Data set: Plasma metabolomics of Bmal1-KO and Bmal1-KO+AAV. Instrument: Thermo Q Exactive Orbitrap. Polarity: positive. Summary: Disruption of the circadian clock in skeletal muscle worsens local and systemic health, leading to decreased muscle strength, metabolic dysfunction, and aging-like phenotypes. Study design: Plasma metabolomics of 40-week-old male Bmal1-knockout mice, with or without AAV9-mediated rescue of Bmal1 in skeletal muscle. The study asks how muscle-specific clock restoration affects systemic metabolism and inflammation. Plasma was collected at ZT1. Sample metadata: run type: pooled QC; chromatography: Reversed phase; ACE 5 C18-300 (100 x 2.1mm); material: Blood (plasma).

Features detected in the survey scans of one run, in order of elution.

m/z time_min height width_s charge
297.063 7.54 4.8e4 3 -
464.065 7.54 3.9e4 2 -
197.508 7.54 3.8e4 3 -
196.508 7.54 3.6e4 3 -
106.036 7.54 3.6e4 3 -
262.164 7.54 3.4e4 43 -
631.065 7.54 3.3e4 3 -
637.082 7.54 3.2e4 2 -
527.036 7.54 3.1e4 2 -
352.983 7.54 2.9e4 2 -
349.974 7.54 2.2e5 3 1
305.984 7.54 1.1e5 3 1
280.084 7.54 4.9e4 2 -
301.005 7.54 2.3e4 2 -
189.519 7.54 2.2e4 2 -
83.038 7.55 6.3e4 24 -
141.063 7.55 2.7e4 4 -
218.066 7.56 1.1e5 7 -
209.035 7.56 2.6e4 3 -
122.547 7.57 1.5e5 1 -
137.009 7.58 7.8e4 2 -
181.083 7.59 6.3e4 33 -
221.006 7.59 5.4e4 2 -
165.040 7.59 2.4e4 2 -
105.034 7.59 2.3e4 13 -
276.069 7.61 1.1e5 2 1
81.521 7.61 8.4e4 7 -
254.087 7.61 7.8e4 2 -
208.133 7.61 2.7e4 5 -
229.113 7.64 1.3e5 2 1
245.087 7.64 9.4e4 2 1
207.131 7.64 6.8e4 2 -
297.154 7.64 3.1e4 3 -
342.211 7.64 2.2e4 2 -
113.096 7.65 1.1e5 3 1
314.180 7.65 6.5e4 3 -
319.135 7.65 4.8e4 2 -
128.107 7.66 2.8e4 44 -
197.115 7.69 2.2e4 12 -
183.114 7.71 2.2e4 9 -
113.017 7.72 2.5e4 13 -
122.547 7.72 5.6e4 2 -
131.533 7.72 2.7e4 1 -
109.023 7.72 2.5e4 14 -
327.200 7.73 1.2e5 3 1
349.182 7.73 9.3e4 3 1
372.258 7.73 2.6e4 3 -
129.052 7.75 8.1e4 15 -
313.142 7.78 2.4e4 85 -
122.547 7.79 1.8e5 1 -
215.125 7.79 4.3e4 5 -
197.078 7.79 3.2e4 13 -
119.013 7.79 2.9e4 8 -
111.522 7.79 2.3e4 23 -
234.133 7.79 2.2e4 43 -
124.087 7.79 9.7e4 28 -
114.073 7.79 4.6e4 47 -
227.982 7.79 4.3e4 2 -
195.100 7.79 3.8e4 7 -
151.096 7.79 3.6e4 2 -
173.030 7.79 3.3e4 3 -
255.156 7.79 2.5e4 3 -
181.122 7.79 2.4e4 43 -
174.112 7.79 2.1e4 10 -
257.146 7.80 1.0e5 1 -
154.990 7.80 8.5e4 8 -
183.080 7.80 6.4e4 246 -
141.071 7.80 6.4e4 1 -
204.138 7.80 4.9e4 2 -
149.059 7.80 4.5e4 29 -
185.115 7.80 4.5e4 7 -
99.014 7.80 3.8e4 3 -
179.068 7.80 3.3e4 8 -
139.042 7.80 3.1e4 44 -
171.034 7.80 3.0e4 1 -
213.111 7.80 3.0e4 14 -
141.063 7.80 2.9e4 1 -
156.990 7.80 2.6e4 2 -
125.071 7.80 2.4e4 43 -
223.169 7.80 2.4e4 44 -
183.138 7.80 2.2e4 2 -
170.096 7.80 2.1e4 8 -
128.951 7.80 1.7e5 45 -
122.019 7.80 6.6e4 44 -
235.204 7.80 5.3e4 2 -
211.094 7.80 4.9e4 1 -
159.963 7.80 2.9e4 44 -
149.117 7.80 7.3e4 8 -
169.085 7.80 7.0e4 6 -
177.054 7.80 6.7e4 22 -
155.070 7.80 6.1e4 4 -
197.992 7.80 5.1e4 1 -
107.070 7.80 5.0e4 76 -
128.971 7.80 4.2e4 2 -
220.181 7.81 9.7e4 3 -
91.028 7.81 8.6e4 3 -
171.148 7.81 8.0e4 2 -
110.009 7.81 7.9e4 3 -
148.096 7.81 4.5e4 1 -
189.148 7.81 3.5e4 2 -
171.100 7.81 1.2e5 9 -
141.958 7.81 2.3e5 4 -
131.071 7.81 1.5e5 2 -
162.998 7.81 1.3e5 10 -
195.993 7.81 9.1e4 8 -
137.059 7.81 5.8e4 64 -
224.128 7.82 1.1e5 4 -
89.507 7.82 5.3e4 3 -
133.085 7.82 5.1e4 2 -
352.192 7.82 1.9e5 2 -
155.106 7.82 1.7e5 6 -
145.084 7.82 1.7e5 3 -
164.561 7.82 7.1e4 2 -
164.097 7.82 6.6e4 2 -
78.045 7.82 5.5e4 2 -
79.051 7.82 4.4e4 2 -
153.054 7.82 1.8e5 2 -
481.169 7.82 7.5e4 3 -
89.038 7.82 5.0e4 2 -
159.091 7.83 2.2e5 2 -
161.104 7.83 1.9e5 2 -
153.090 7.83 1.7e5 3 -
111.044 7.83 4.8e4 1 -
414.216 7.83 2.2e5 2 -
292.068 7.83 2.1e5 3 -
286.110 7.83 1.8e5 2 -
243.052 7.83 1.5e5 3 -
151.111 7.83 1.5e5 6 -
120.078 7.83 1.2e5 2 -
253.084 7.83 1.1e5 2 -
198.595 7.83 1.0e5 1 -
145.035 7.83 2.3e5 12 -
146.059 7.83 2.0e5 2 -
130.065 7.83 1.7e5 3 -
222.094 7.83 1.6e5 2 -
70.013 7.83 1.5e5 5 -
102.013 7.83 1.3e5 3 -
660.277 7.83 1.2e5 2 -
143.958 7.83 4.8e4 1 -
153.127 7.84 2.3e5 6 -
240.104 7.84 1.9e5 2 -
184.986 7.84 1.8e5 2 -
156.966 7.84 1.5e5 9 -
165.090 7.84 8.7e4 1 -
169.977 7.84 8.4e4 8 -
171.138 7.84 2.0e5 3 -
438.208 7.84 1.3e5 3 -
116.071 7.84 8.5e4 7 -
99.081 7.84 9.1e4 386 -
194.117 7.84 6.9e4 10 -
91.028 7.85 8.3e4 154 -
115.112 7.85 7.0e4 9 -
189.148 7.85 1.3e5 3 -
308.091 7.85 1.1e5 2 -
83.038 7.85 8.1e4 2 -
144.080 7.85 4.5e4 1 -
217.050 7.85 2.1e5 2 -
123.040 7.85 8.2e4 5 -
195.062 7.85 5.1e4 1 -
141.063 7.85 3.8e4 2 -
227.125 7.85 3.1e4 2 -
122.060 7.85 2.8e4 3 -
358.205 7.86 8.6e4 2 1
100.011 7.86 7.8e4 314 -
91.543 7.86 6.6e4 1 -
167.068 7.86 4.6e4 18 -
169.997 7.86 4.2e4 8 -
519.138 7.86 2.8e4 15 -
177.058 7.86 1.2e5 2 -
149.059 7.86 4.8e4 4 -
154.966 7.86 4.4e4 25 -
132.003 7.86 3.0e4 32 -
372.101 7.86 2.7e4 52 -
140.951 7.86 2.6e4 25 -
255.156 7.86 2.5e4 11 -
117.934 7.86 2.3e4 4 -
363.161 7.86 2.3e4 2 -
236.094 7.86 1.5e5 2 1
125.060 7.86 1.1e5 19 -
257.146 7.86 1.0e5 2 -
215.125 7.86 8.3e4 7 -
193.143 7.86 5.3e4 6 -
227.983 7.86 3.5e4 2 -
185.983 7.86 3.1e4 12 -
174.112 7.86 2.9e4 8 -
139.042 7.86 2.7e4 22 -
167.037 7.86 2.6e4 9 -
157.158 7.86 2.1e4 5 -
172.977 7.87 3.6e4 74 -
73.065 7.87 2.9e4 87 -
152.036 7.87 2.3e4 4 -
128.971 7.87 3.0e4 12 -
197.068 7.87 2.2e4 2 -
258.076 7.88 4.5e4 2 -
122.019 7.88 4.0e4 42 -
97.515 7.88 3.4e4 48 -
195.099 7.90 5.9e4 7 -
176.013 7.90 5.6e4 49 -
371.226 7.91 6.5e4 3 1
393.208 7.91 5.8e4 2 1
159.970 7.91 3.5e4 32 -
248.094 7.92 2.7e4 2 -
99.014 7.93 3.0e4 15 -
150.014 7.94 3.5e4 87 -
131.974 7.94 2.3e4 15 -
179.068 7.94 2.5e4 9 -
122.547 7.95 1.1e5 1 -
89.507 7.95 4.7e4 33 -
90.507 7.95 2.9e4 5 -
198.001 7.95 3.0e4 51 -
294.099 7.97 2.6e4 2 -
131.533 7.98 3.6e4 1 -
236.094 7.99 3.3e4 2 -
258.076 7.99 2.5e4 3 -
239.125 8.01 5.3e4 5 -
270.076 8.02 4.4e4 2 -
248.094 8.02 7.6e4 2 1
158.096 8.03 4.6e4 7 -
402.232 8.03 6.5e4 2 1
258.113 8.04 6.7e4 2 -
108.518 8.04 9.6e4 53 -
236.131 8.04 8.1e4 3 1
109.515 8.04 4.2e4 53 -
208.132 8.05 3.3e4 3 -
105.037 8.05 2.1e5 22 -
209.066 8.05 1.8e5 3 1
265.032 8.05 8.1e4 2 -
272.134 8.06 5.7e4 3 -
227.076 8.06 2.2e4 2 -
146.961 8.06 2.1e4 45 -
415.252 8.06 5.2e4 2 1
437.235 8.07 3.8e4 2 -
171.138 8.08 2.0e5 11 -
81.521 8.08 1.1e5 9 -
147.055 8.08 6.7e4 2 -
209.078 8.08 6.4e4 5 -
199.029 8.08 6.2e4 4 -
159.065 8.08 5.5e4 38 -
208.039 8.08 4.7e4 2 -
227.982 8.08 4.3e4 4 -
90.507 8.08 3.7e4 11 -
200.990 8.08 3.1e4 4 -
172.996 8.08 2.7e4 8 -
193.083 8.08 2.3e4 11 -
436.341 8.08 2.1e4 9 -
79.018 8.09 1.7e5 2 -
189.148 8.09 1.5e5 7 1
149.063 8.09 1.1e5 2 -
201.124 8.09 6.0e4 2 -
204.123 8.09 3.9e4 10 -
212.094 8.09 3.9e4 2 -
171.034 8.09 3.0e4 4 -
185.080 8.09 2.2e4 22 -
315.032 8.09 3.2e4 2 -
138.066 8.09 3.0e4 2 -
180.070 8.10 1.6e5 2 2
160.573 8.10 3.5e4 2 -
172.080 8.10 3.3e4 2 -
168.562 8.10 1.6e5 2 -
197.100 8.10 1.6e5 2 -
229.103 8.10 4.0e4 2 -
177.568 8.10 2.8e4 2 -
323.084 8.10 2.3e4 2 -
79.018 8.10 1.7e5 16 -
413.265 8.10 4.9e4 8 1
229.607 8.10 3.4e4 2 -
159.556 8.10 2.4e4 2 -
307.107 8.10 2.3e4 2 -
211.130 8.11 1.5e5 10 1
173.030 8.11 4.0e4 5 -
200.972 8.11 3.1e4 93 -
74.097 8.11 2.6e4 6 -
81.521 8.12 1.0e5 4 -
173.153 8.12 7.7e4 3 -
213.146 8.12 6.2e4 3 -
143.070 8.12 5.7e4 14 -
232.153 8.12 2.6e4 9 -
141.063 8.12 2.4e4 4 -
216.138 8.13 6.2e4 3 1
247.107 8.13 2.9e4 2 -
206.105 8.14 3.4e4 2 -
215.122 8.14 2.4e4 2 -
214.618 8.15 2.5e4 2 -
218.100 8.17 2.3e4 3 -
97.029 8.18 4.6e4 98 -
446.259 8.18 3.8e4 2 -
476.305 8.19 1.6e5 2 1
459.279 8.19 3.1e4 2 -
81.521 8.20 1.0e5 3 -
481.261 8.20 3.1e4 2 -
247.107 8.20 8.9e4 3 1
73.532 8.20 4.0e4 22 -
90.507 8.21 2.9e4 2 -
122.547 8.22 2.2e5 1 -
129.052 8.22 7.7e4 53 -
99.044 8.22 5.9e4 75 -
102.013 8.22 2.9e4 39 -
131.533 8.22 2.8e4 1 -
253.141 8.23 4.1e4 14 -
90.507 8.23 2.6e4 4 -
123.049 8.25 2.7e4 2 -
101.528 8.29 3.6e4 189 -
90.507 8.31 3.1e4 2 -
144.080 8.31 3.0e4 2 -
146.093 8.31 2.4e4 3 -
490.285 8.31 2.4e4 2 -
211.130 8.31 1.1e5 4 1
520.332 8.31 1.1e5 2 1
287.088 8.31 3.0e4 7 -
503.305 8.31 2.5e4 2 -
525.287 8.31 2.2e4 2 -
81.521 8.32 1.2e5 8 -
197.078 8.33 7.0e4 15 1
131.533 8.33 4.3e4 1 -
269.135 8.33 3.6e4 5 -
271.115 8.33 3.5e4 5 -
114.073 8.35 1.7e5 5 -
255.156 8.35 3.3e4 4 -
211.169 8.36 4.6e4 5 1
269.172 8.36 4.6e4 3 1
122.547 8.37 1.9e5 1 -
81.521 8.37 1.0e5 3 -
90.507 8.37 3.0e4 7 -
229.097 8.38 1.5e5 2 1
257.172 8.39 2.4e4 3 -
79.018 8.40 1.3e5 6 -
215.122 8.41 2.4e4 3 -
169.085 8.41 1.6e5 8 1
564.358 8.41 6.5e4 2 1
206.608 8.41 3.1e4 2 2
206.105 8.41 3.0e4 3 -
214.618 8.41 2.5e4 3 -
205.602 8.41 2.3e4 2 -
292.097 8.44 1.1e5 2 1
308.071 8.44 4.0e4 2 -
234.131 8.44 2.2e5 3 1
81.521 8.44 1.0e5 5 -
270.115 8.44 7.9e4 2 -
73.029 8.44 3.0e4 3 -
342.084 8.45 1.6e5 3 1
347.040 8.45 7.6e4 2 1
279.052 8.45 3.3e4 2 -
170.117 8.45 3.2e4 3 -
133.032 8.45 5.7e4 3 -
119.013 8.46 3.6e4 83 -
108.537 8.46 2.2e4 30 -
269.135 8.47 3.8e4 5 -
202.144 8.48 1.0e5 3 -
401.092 8.48 2.4e4 5 -
79.018 8.49 1.3e5 2 -
81.521 8.49 1.0e5 1 -
211.094 8.49 5.9e4 20 -
608.384 8.51 3.6e4 2 -
304.695 8.51 2.6e4 2 -
89.507 8.51 3.3e4 2 -
79.018 8.54 1.2e5 3 -
231.112 8.57 1.3e5 3 1
79.018 8.57 1.3e5 2 -
81.521 8.57 1.1e5 8 -
234.132 8.57 6.4e4 3 -
89.507 8.57 3.8e4 24 -
122.547 8.57 1.9e5 1 -
81.070 8.57 9.9e4 5 1
271.114 8.57 8.7e4 9 1
131.533 8.57 3.3e4 1 -
199.131 8.57 3.2e4 3 -
199.086 8.58 2.2e4 2 -
335.222 8.59 5.2e4 2 2
326.708 8.59 3.4e4 3 2
318.195 8.59 2.2e4 3 -
337.699 8.59 2.1e4 2 -
209.114 8.60 5.5e4 7 -
258.169 8.61 6.2e4 7 1
230.138 8.61 6.0e4 10 -
236.097 8.61 2.1e4 6 -
289.117 8.61 4.4e4 3 -
170.082 8.61 3.3e4 3 -
171.089 8.61 3.1e4 3 -
251.067 8.61 2.7e4 7 -
169.076 8.61 2.5e4 2 -
235.093 8.62 1.5e5 7 -
213.111 8.63 4.9e4 9 -
188.128 8.63 3.1e4 10 -
193.083 8.63 2.9e4 13 -
172.133 8.63 2.3e4 11 -
347.040 8.64 1.4e5 3 1
133.032 8.64 9.4e4 3 -
279.052 8.64 7.3e4 3 -
73.029 8.64 4.3e4 3 -
202.519 8.64 2.6e4 2 -
273.166 8.64 6.2e4 4 1
251.185 8.65 5.8e4 6 1
307.110 8.65 8.4e4 3 1
187.096 8.65 6.0e4 5 -
204.123 8.65 3.5e4 6 -
209.078 8.66 2.9e4 7 -
191.164 8.66 3.5e4 3 -
287.088 8.67 6.3e4 4 1
79.018 8.67 1.3e5 13 -
357.234 8.67 4.9e4 2 2
